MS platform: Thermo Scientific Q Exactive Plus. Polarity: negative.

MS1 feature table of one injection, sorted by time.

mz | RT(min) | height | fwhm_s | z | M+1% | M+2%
343.1987 | 5.29 | 2.0e5 | 4 | 1 | 15 | -
259.0725 | 5.29 | 9.7e4 | 3 | 1 | 15 | -
316.1514 | 5.30 | 1.0e6 | 4 | 1 | 14 | 2
379.1471 | 5.30 | 4.3e5 | 4 | 1 | 13 | 3
165.0193 | 5.30 | 3.9e5 | 3 | - | - | -
284.1617 | 5.30 | 1.1e5 | 9 | 1 | 16 | -
385.0600 | 5.30 | 8.9e4 | 18 | - | - | -
291.0181 | 5.31 | 2.4e5 | 4 | 1 | 12 | -
500.2364 | 5.31 | 2.1e5 | 5 | 1 | 22 | -
358.1985 | 5.33 | 1.1e5 | 4 | 1 | 17 | -
417.1039 | 5.33 | 9.0e4 | 3 | - | - | -
165.0193 | 5.33 | 4.2e5 | 2 | - | - | -
285.0439 | 5.33 | 1.2e5 | 4 | 1 | 14 | -
267.0987 | 5.33 | 8.9e4 | 3 | - | - | -
206.0459 | 5.34 | 4.4e5 | 4 | - | - | -
258.9919 | 5.34 | 1.8e5 | 3 | 1 | 7 | -
269.0417 | 5.34 | 9.0e4 | 4 | 1 | 10 | -
260.1042 | 5.35 | 2.5e5 | 3 | 1 | 15 | -
246.0984 | 5.35 | 1.1e5 | 3 | 1 | 11 | -
265.1294 | 5.35 | 9.2e4 | 4 | 1 | 12 | -
353.0880 | 5.36 | 1.5e5 | 3 | 1 | 19 | -
254.0545 | 5.37 | 1.2e5 | 5 | 2 | 23 | -
567.2770 | 5.37 | 1.1e5 | 6 | 1 | 25 | -
271.0759 | 5.37 | 9.1e4 | 10 | - | - | -
165.0193 | 5.38 | 5.4e5 | 3 | - | - | -
357.0829 | 5.40 | 1.1e5 | 3 | - | - | -
458.2619 | 5.41 | 1.7e5 | 3 | 1 | 21 | -
293.1508 | 5.42 | 2.3e5 | 4 | 1 | 14 | -
324.1089 | 5.43 | 5.0e5 | 4 | 1 | 15 | -
253.1083 | 5.43 | 1.5e5 | 4 | - | - | -
328.1514 | 5.43 | 1.4e5 | 4 | - | - | -
215.0827 | 5.43 | 1.2e5 | 5 | 1 | 13 | -
316.1878 | 5.43 | 9.4e4 | 4 | - | - | -
169.9918 | 5.43 | 9.2e4 | 3 | - | - | -
363.1086 | 5.44 | 8.6e5 | 3 | 1 | 22 | -
137.0608 | 5.44 | 4.9e5 | 3 | 1 | 7 | -
227.0562 | 5.44 | 4.1e5 | 4 | 1 | 11 | -
244.0463 | 5.44 | 3.2e5 | 4 | 1 | 9 | -
249.0381 | 5.44 | 2.8e5 | 4 | 1 | 11 | -
286.1773 | 5.44 | 2.5e5 | 4 | 1 | 17 | -
